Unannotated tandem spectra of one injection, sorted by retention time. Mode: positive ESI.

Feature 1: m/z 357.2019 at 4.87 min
Peak m/z, height
83.0479, 6
91.0555, 6
96.0784, 8
99.0822, 9
113.0937, 9
121.1050, 7
151.1057, 6
157.0977, 6
166.0941, 11
180.0678, 9
183.1013, 7
189.1628, 7
195.1054, 12
205.1210, 9
213.0134, 6
214.0615, 11
218.0923, 7
226.8493, 7
231.0135, 7
237.0510, 12
240.1738, 8
242.0708, 7
251.0890, 7
255.1962, 8
288.1293, 15
295.1996, 9
303.2160, 6
312.1235, 9
314.2540, 8
319.0726, 10
320.1588, 7
323.2342, 7
333.0601, 6
355.2041, 6
355.2795, 11
357.2060, 100

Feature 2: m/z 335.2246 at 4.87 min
Peak m/z, height
89.0579, 6
101.0601, 5
107.0845, 3
119.0842, 5
121.0666, 3
126.9491, 4
129.0627, 3
139.1129, 3
157.0315, 3
159.1133, 6
165.0948, 3
178.9816, 3
183.0166, 3
185.0215, 4
190.1666, 3
191.1117, 4
199.1472, 6
201.1592, 14
202.9858, 4
203.9773, 4
205.1257, 3
215.1294, 3
223.1404, 4
224.1055, 3
229.0144, 3
247.1761, 10
252.1349, 3
270.0685, 3
272.2127, 4
275.0338, 3
277.2196, 5
297.1927, 5
311.0689, 3
333.1163, 5
333.2001, 100
333.3073, 3

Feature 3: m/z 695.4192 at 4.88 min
Peak m/z, height
81.0665, 11
89.0613, 14
109.0264, 10
123.0832, 9
171.1366, 9
177.1116, 13
178.0842, 9
199.1304, 12
201.1152, 13
215.1298, 34
229.0582, 10
241.0983, 12
245.0454, 11
247.0864, 16
264.1097, 11
285.0786, 21
333.2133, 12
335.2157, 11
349.1460, 14
365.1477, 13
366.1415, 10
367.1554, 27
447.7407, 10
614.7665, 10
631.3936, 11
646.3180, 10
691.4025, 11
692.3074, 13
692.4136, 17
692.8901, 33
692.9398, 16
693.0342, 10
693.3322, 17
693.3950, 43
693.8903, 30
695.4171, 100

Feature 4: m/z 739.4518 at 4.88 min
Peak m/z, height
145.0442, 10
149.0947, 8
159.1261, 8
199.1352, 24
201.1607, 8
215.1305, 8
224.0892, 8
243.0541, 11
254.1460, 9
269.2084, 8
301.1333, 9
316.2837, 8
323.1893, 9
332.1605, 9
337.1528, 9
367.1675, 13
369.1974, 11
380.2731, 13
401.1538, 8
425.2310, 15
427.1631, 11
433.2239, 9
445.1310, 9
483.3737, 10
525.2847, 8
574.1103, 8
595.3347, 9
707.3744, 8
711.3579, 9
719.3461, 8
735.4667, 9
736.4320, 34
736.9266, 22
737.4149, 41
737.9099, 16
739.4442, 100

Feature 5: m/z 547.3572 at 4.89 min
Peak m/z, height
79.0511, 15
99.0754, 15
101.0578, 15
109.1031, 17
133.0850, 19
143.0788, 15
163.1082, 20
171.1017, 24
199.1243, 20
201.0841, 16
216.1188, 15
231.0318, 20
232.1074, 15
239.0565, 17
243.0216, 16
264.0241, 15
269.1657, 16
303.1312, 15
323.2766, 18
329.0213, 15
333.1962, 19
345.2129, 15
351.2010, 15
377.2813, 16
388.2201, 21
408.7689, 15
429.2439, 21
431.2728, 31
471.0042, 16
513.3360, 24
529.3260, 17
540.2816, 15
541.2741, 18
545.3110, 67
545.3388, 100
545.7955, 23

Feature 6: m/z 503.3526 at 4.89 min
Peak m/z, height
96.0752, 7
117.0538, 6
121.1036, 6
143.1027, 6
161.0612, 6
171.1086, 7
191.0816, 6
201.1480, 7
205.0180, 7
247.0878, 7
251.1120, 6
264.1617, 6
269.1340, 6
283.2010, 10
293.2077, 12
329.1411, 6
334.1945, 6
335.6629, 7
343.1451, 7
361.1734, 7
370.1502, 10
379.1228, 10
389.2325, 6
407.1891, 7
482.3472, 6
483.3277, 7
486.3364, 6
487.3087, 9
498.7671, 7
500.2712, 15
500.3195, 16
500.7860, 13
501.1893, 7
501.2969, 36
501.3518, 16
503.3492, 100

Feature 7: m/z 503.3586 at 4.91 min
Peak m/z, height
93.0675, 5
137.0974, 4
145.0600, 4
188.1407, 5
197.1412, 4
215.1239, 5
216.1317, 4
229.1198, 4
249.0452, 5
273.1841, 6
281.0894, 5
285.9836, 4
288.1732, 4
291.1586, 5
293.2101, 8
323.2169, 6
329.1549, 6
333.1955, 4
337.1720, 5
345.1935, 6
345.2202, 4
353.2438, 5
365.1784, 5
393.1247, 4
393.2687, 4
399.0692, 4
431.0252, 4
440.2640, 4
444.2333, 4
475.2088, 4
486.3058, 4
500.2776, 5
500.3572, 6
501.2863, 20
501.3412, 17
503.3514, 100

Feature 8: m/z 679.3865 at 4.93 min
Peak m/z, height
197.0356, 6
225.0275, 8
227.0369, 34
229.0669, 5
241.0502, 7
243.0304, 15
245.0467, 54
246.0514, 12
259.0618, 26
261.0438, 9
263.0568, 12
331.1356, 12
332.1473, 6
333.1512, 4
335.2173, 11
347.1282, 9
349.1460, 90
350.1481, 18
351.1590, 19
352.1662, 5
365.1479, 16
366.1623, 6
367.1572, 100
367.2090, 6
368.1671, 13
369.1686, 41
383.1666, 7
385.1684, 70
386.1738, 25
387.1733, 6
539.2612, 8
661.3814, 5
676.3793, 8
676.4189, 7
677.3756, 22
679.3870, 92

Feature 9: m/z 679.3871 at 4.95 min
Peak m/z, height
197.0232, 5
199.1308, 5
211.0379, 5
215.0343, 6
215.1279, 7
225.0206, 5
227.0368, 26
229.0500, 6
243.0308, 14
245.0469, 65
246.0481, 8
247.0401, 6
259.0596, 16
260.0711, 5
261.0425, 12
263.0540, 6
335.2227, 14
347.1381, 9
349.1456, 86
350.1492, 21
351.1584, 7
365.1443, 13
365.1615, 14
366.1627, 5
367.1565, 100
367.2109, 6
368.1586, 27
369.1678, 16
383.1720, 8
385.1664, 93
386.1711, 16
387.1689, 7
540.2704, 6
675.3917, 5
677.3804, 26
679.3851, 88

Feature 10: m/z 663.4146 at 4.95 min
Peak m/z, height
109.1006, 6
155.1091, 5
193.0958, 6
195.0672, 11
199.0392, 5
199.1386, 9
211.0630, 7
213.0848, 8
215.1292, 25
225.0755, 8
229.0720, 8
239.1640, 5
243.0912, 6
247.0868, 6
259.1653, 6
261.1018, 6
323.3097, 5
331.2130, 6
333.1718, 13
335.2201, 67
336.2227, 12
337.2311, 10
343.1686, 5
349.1972, 25
351.1839, 52
352.1882, 11
369.1949, 58
370.1995, 18
387.2098, 6
645.4026, 6
652.3314, 7
654.8671, 5
658.3558, 5
660.3731, 16
661.3941, 26
663.4122, 100

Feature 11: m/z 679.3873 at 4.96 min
Peak m/z, height
133.0857, 10
159.1153, 9
195.0114, 9
199.1374, 21
207.0689, 10
215.0368, 15
215.1274, 25
216.1299, 13
227.0378, 33
245.0446, 84
255.0695, 17
259.0604, 21
335.2173, 20
347.1532, 16
349.1475, 92
350.1465, 19
363.1254, 12
365.1524, 25
367.1571, 100
367.2119, 27
368.1646, 22
369.1752, 17
369.1929, 20
383.1773, 16
385.1655, 59
386.1703, 32
387.1738, 14
539.2678, 10
639.3215, 15
660.6187, 11
662.3805, 10
673.3361, 9
676.3705, 26
677.3757, 78
677.8707, 13
679.3859, 82

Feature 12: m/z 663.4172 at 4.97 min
Peak m/z, height
127.0751, 16
133.0883, 17
153.0927, 20
181.1221, 19
185.1197, 17
213.0800, 33
213.1404, 16
215.1339, 44
223.0698, 17
229.0663, 17
233.1495, 17
239.1599, 25
248.0982, 18
251.1270, 17
265.1636, 20
293.0647, 24
321.2450, 18
333.2054, 35
335.1696, 16
335.2169, 100
336.2212, 18
349.1923, 39
350.2019, 19
351.1909, 52
353.1744, 18
353.2195, 25
367.1845, 23
369.1929, 95
370.2012, 21
409.1876, 16
529.3143, 17
600.8180, 21
660.3807, 48
660.8691, 19
661.3832, 77
661.8533, 18

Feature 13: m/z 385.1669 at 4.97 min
Peak m/z, height
80.0509, 9
83.0842, 14
90.9515, 10
93.0660, 8
106.0849, 11
109.0999, 11
123.0750, 9
126.1072, 9
133.9726, 9
144.0721, 9
150.0868, 9
175.0753, 10
183.1015, 9
185.1091, 11
203.1102, 8
218.1191, 14
226.1834, 10
245.0502, 12
245.2200, 8
246.1909, 10
275.1971, 13
276.1764, 8
284.1444, 9
289.1622, 9
304.1388, 15
307.1870, 8
341.2604, 10
348.0888, 10
353.3180, 8
367.2496, 11
368.3146, 100
369.1899, 11
369.3284, 14
382.2295, 9
383.2089, 9
383.2401, 19

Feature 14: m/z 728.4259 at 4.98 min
Peak m/z, height
165.0663, 14
199.1341, 15
201.1114, 17
215.1269, 19
216.1415, 18
245.0514, 25
261.0445, 14
263.1317, 13
301.0745, 14
321.2406, 12
333.2018, 12
335.2268, 22
337.0128, 12
351.1696, 12
365.1538, 13
366.1358, 12
369.1956, 14
380.2115, 18
399.1604, 13
414.1519, 12
416.1495, 12
417.1617, 14
419.2224, 14
460.2404, 16
481.2698, 14
673.3948, 17
697.3577, 13
707.4200, 12
724.4926, 16
724.9088, 16
725.3489, 12
725.4171, 27
725.9263, 23
726.4059, 28
726.4843, 14
728.4251, 100

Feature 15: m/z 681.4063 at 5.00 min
Peak m/z, height
199.1326, 13
215.1254, 15
237.0540, 10
249.0585, 14
253.0562, 18
259.0630, 15
265.0535, 15
267.0637, 56
268.0742, 13
269.0817, 10
271.0626, 13
283.0602, 28
285.0763, 51
286.0873, 14
335.2216, 18
349.1481, 73
350.1519, 21
351.1623, 32
365.1504, 13
367.1581, 90
367.2080, 21
368.1589, 26
369.1707, 61
370.1638, 16
385.1677, 47
386.1705, 17
387.1755, 23
579.2927, 17
581.3265, 10
661.3713, 13
678.3062, 12
678.3799, 16
678.8828, 10
679.3907, 100
679.4612, 78
681.4014, 96

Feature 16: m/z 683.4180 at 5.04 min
Peak m/z, height
237.0581, 3
239.0718, 4
245.0432, 3
257.0788, 7
333.1503, 4
337.2331, 3
349.1497, 4
351.1620, 22
352.1686, 3
367.1656, 6
368.1699, 4
369.1722, 100
370.1756, 30
371.1788, 7
372.1795, 2
373.1710, 2
386.1653, 2
387.1845, 3
679.4513, 2
680.3961, 3
680.4677, 3
681.4023, 13
683.4131, 21

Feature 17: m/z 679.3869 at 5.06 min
Peak m/z, height
197.0240, 5
215.0393, 6
225.0214, 10
227.0354, 22
228.0424, 4
229.0521, 4
233.0484, 3
241.0531, 12
243.0317, 9
245.0465, 42
259.0615, 29
260.0655, 6
261.0415, 15
263.0604, 3
267.0671, 3
271.0624, 4
331.1364, 5
335.2217, 4
347.1478, 9
349.1464, 96
350.1490, 25
351.1578, 11
365.1600, 7
367.1571, 79
368.1603, 18
369.1704, 22
370.1742, 4
383.1695, 5
385.1668, 62
386.1699, 19
387.1685, 7
539.2657, 16
540.2724, 7
676.3588, 5
677.3868, 9
679.3881, 100

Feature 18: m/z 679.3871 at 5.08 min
Peak m/z, height
187.0058, 3
215.0379, 5
225.0207, 8
227.0365, 19
228.0404, 3
229.0529, 3
241.0515, 9
243.0307, 8
245.0474, 37
246.0504, 6
259.0620, 23
261.0411, 11
263.0567, 6
267.0677, 5
271.0624, 4
283.0627, 6
285.0777, 6
331.1354, 4
347.1472, 7
349.1464, 80
350.1487, 19
351.1582, 5
365.1607, 5
367.1565, 70
368.1607, 19
369.1678, 11
383.1718, 5
385.1669, 59
386.1682, 14
387.1725, 4
399.1466, 3
539.2651, 17
540.2708, 5
661.3745, 3
677.3915, 8
679.3874, 100

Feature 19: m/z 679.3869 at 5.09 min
Peak m/z, height
215.0386, 6
225.0203, 7
227.0356, 19
241.0526, 7
243.0338, 6
245.0471, 30
253.0545, 6
257.0488, 5
259.0624, 22
261.0422, 11
265.0530, 11
267.0678, 27
271.0627, 10
275.0565, 11
283.0634, 16
285.0778, 20
301.0738, 7
331.1343, 6
347.1448, 8
349.1460, 96
350.1482, 21
351.1617, 17
365.1593, 7
367.1563, 81
368.1628, 18
369.1722, 71
370.1748, 14
383.1695, 8
385.1676, 62
386.1723, 17
387.1719, 6
539.2665, 15
540.2681, 6
579.3025, 6
677.3863, 11
679.3883, 100

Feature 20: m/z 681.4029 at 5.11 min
Peak m/z, height
227.0360, 6
229.0509, 4
241.0493, 4
245.0466, 14
253.0521, 5
257.0487, 7
259.0635, 8
265.0524, 6
267.0670, 12
271.0638, 8
275.0588, 11
283.0607, 11
285.0772, 12
301.0730, 5
333.1493, 3
349.1452, 40
350.1503, 9
351.1613, 21
352.1643, 5
367.1580, 40
368.1612, 9
369.1718, 100
370.1763, 24
371.1762, 6
385.1682, 52
386.1713, 11
387.1711, 4
539.2629, 4
579.2985, 5
663.3910, 8
664.3966, 5
665.3970, 3
678.3948, 5
679.3879, 61
679.4583, 10
681.4009, 56

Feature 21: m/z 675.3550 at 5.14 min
Peak m/z, height
215.1280, 7
227.0423, 9
241.0471, 6
243.0339, 9
245.0458, 20
259.0626, 17
265.0482, 8
267.0704, 27
271.0630, 17
283.0656, 21
285.0797, 19
299.0745, 7
301.0726, 27
331.1371, 8
335.2191, 8
345.1187, 6
347.1497, 17
349.1457, 100
350.1530, 7
351.1603, 12
363.1254, 35
365.1579, 13
365.2257, 6
367.1556, 99
367.2107, 7
368.1577, 20
369.1705, 17
381.1361, 17
383.1676, 8
385.1669, 55
386.1697, 10
535.2299, 10
673.3422, 6
673.3740, 7
673.4130, 8
675.3599, 44

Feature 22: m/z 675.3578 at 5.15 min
Peak m/z, height
215.0357, 7
215.1276, 21
227.0377, 9
245.0478, 29
253.0522, 8
259.0627, 9
265.0533, 18
267.0663, 21
271.0604, 10
283.0612, 15
285.0775, 18
299.0756, 9
301.0723, 14
335.2232, 11
347.1355, 10
349.1454, 83
350.1494, 10
363.1280, 32
363.2133, 7
364.1359, 8
365.1349, 11
365.1671, 12
365.2312, 8
367.1559, 100
368.1560, 8
369.1741, 9
381.1365, 16
383.1802, 7
385.1649, 56
386.1693, 10
535.2409, 13
539.2678, 8
661.3728, 8
673.3571, 23
673.8575, 9
675.3563, 36

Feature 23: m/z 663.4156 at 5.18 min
Peak m/z, height
89.0599, 2
195.0718, 6
199.1309, 3
211.0642, 13
213.0797, 8
215.1282, 3
229.0749, 20
231.0871, 3
243.0907, 4
247.0852, 11
251.0972, 5
267.0936, 3
269.1020, 10
333.1728, 7
334.1798, 2
335.2191, 26
336.2192, 3
349.1628, 3
349.2013, 4
349.2288, 4
351.1840, 34
352.1856, 4
352.2128, 4
353.1855, 2
367.1824, 3
369.1937, 56
370.1978, 14
371.2095, 4
387.2049, 7
660.3635, 5
660.4478, 2
660.8858, 5
661.3996, 8
661.4552, 3
661.8707, 3
663.4133, 100

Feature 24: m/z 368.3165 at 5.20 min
Peak m/z, height
81.0661, 9
88.0740, 13
95.0848, 6
106.0841, 51
107.0873, 7
140.9635, 5
172.9912, 7
208.9802, 5
215.0348, 7
227.0313, 11
228.0407, 8
232.1400, 4
239.1699, 8
241.0471, 8
245.0483, 18
245.0995, 7
246.0543, 6
247.0874, 7
249.0562, 5
263.0588, 6
273.1870, 5
275.1091, 5
283.1806, 5
291.1971, 5
307.2614, 9
308.2789, 5
325.2219, 4
327.0924, 4
344.0875, 5
348.2240, 5
349.1472, 25
350.1373, 9
350.2971, 7
360.7061, 6
366.2318, 7
368.3177, 100

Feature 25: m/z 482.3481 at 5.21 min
Peak m/z, height
81.0686, 5
91.0474, 5
95.0837, 8
109.1028, 5
125.0945, 8
133.1013, 5
151.1089, 5
157.0625, 9
165.1282, 7
167.1059, 8
172.1335, 10
177.1259, 5
194.1554, 9
212.1647, 20
255.0547, 5
265.1748, 5
277.2199, 11
292.2292, 7
293.2086, 14
295.2235, 7
296.2346, 8
297.0793, 5
309.2109, 5
310.2368, 5
349.1386, 6
351.1866, 6
365.2400, 6
369.1880, 5
385.1841, 7
391.1482, 6
464.3399, 18
479.2987, 7
479.3228, 7
480.2705, 6
480.3292, 7
482.3473, 100

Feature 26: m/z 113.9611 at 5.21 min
Peak m/z, height
74.9346, 3
90.9467, 41
100.9431, 29
103.9543, 5
108.9560, 2
113.9617, 100

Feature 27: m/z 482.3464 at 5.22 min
Peak m/z, height
83.0838, 4
105.0687, 3
121.0998, 5
149.1311, 4
165.0841, 3
167.0676, 5
171.1016, 6
173.0628, 4
173.1161, 3
177.1135, 4
189.1185, 4
194.1548, 7
201.0990, 3
212.1662, 14
277.2150, 5
292.2297, 6
293.2076, 7
294.2400, 7
295.1903, 4
295.2274, 8
310.2363, 7
311.2434, 4
323.1376, 4
335.2237, 8
351.1791, 3
369.2068, 6
422.2270, 3
462.2596, 3
463.3123, 4
464.3307, 7
479.2559, 4
479.3181, 6
480.2769, 6
480.3407, 8
480.7876, 5
482.3469, 100

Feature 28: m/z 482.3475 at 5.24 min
Peak m/z, height
81.0714, 8
83.0522, 5
95.0828, 7
101.0602, 5
109.0595, 7
153.0928, 5
159.1084, 6
161.1320, 7
167.0697, 8
171.1055, 13
184.0771, 6
189.1064, 7
212.1638, 22
225.0213, 6
237.0933, 7
247.0404, 5
251.0796, 7
251.1605, 5
252.1195, 6
253.0729, 5
266.1375, 7
275.2399, 9
277.2156, 6
279.2051, 7
293.2108, 26
294.2407, 7
310.2338, 10
351.1397, 5
447.3320, 7
462.2634, 5
462.3196, 6
467.3058, 9
479.2721, 8
479.3386, 5
480.3060, 8
482.3490, 100

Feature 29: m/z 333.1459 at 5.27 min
Peak m/z, height
85.0598, 11
109.0993, 20
123.0874, 7
127.0942, 7
137.1348, 8
150.9859, 6
153.0735, 6
158.1021, 10
164.1283, 7
166.0760, 7
176.1528, 7
179.0726, 10
191.8735, 9
194.0691, 6
211.0682, 7
211.1857, 7
213.0868, 6
215.1107, 9
217.0721, 12
226.7411, 11
227.0930, 8
227.1297, 9
234.0700, 6
235.1349, 9
243.0526, 7
247.0972, 7
261.1144, 10
262.1171, 7
269.2010, 7
280.0901, 6
292.2093, 6
310.1948, 10
317.0567, 6
331.1358, 21
331.1810, 23
333.1480, 100

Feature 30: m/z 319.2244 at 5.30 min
Peak m/z, height
81.0708, 29
83.0853, 26
95.0818, 15
97.1004, 31
99.1115, 12
109.1006, 25
111.0807, 14
125.1216, 13
133.1023, 21
149.0968, 18
151.0124, 12
157.0156, 13
161.1299, 13
163.1565, 14
172.1385, 14
181.0858, 17
183.1370, 16
194.1592, 12
194.9822, 12
215.1311, 14
217.1215, 23
234.0124, 15
245.2476, 14
246.2353, 12
248.2103, 16
256.0464, 12
263.2426, 38
277.1411, 14
281.2480, 16
284.0827, 15
290.2120, 13
299.1929, 15
300.2653, 18
300.3031, 13
317.2077, 43
319.2251, 100
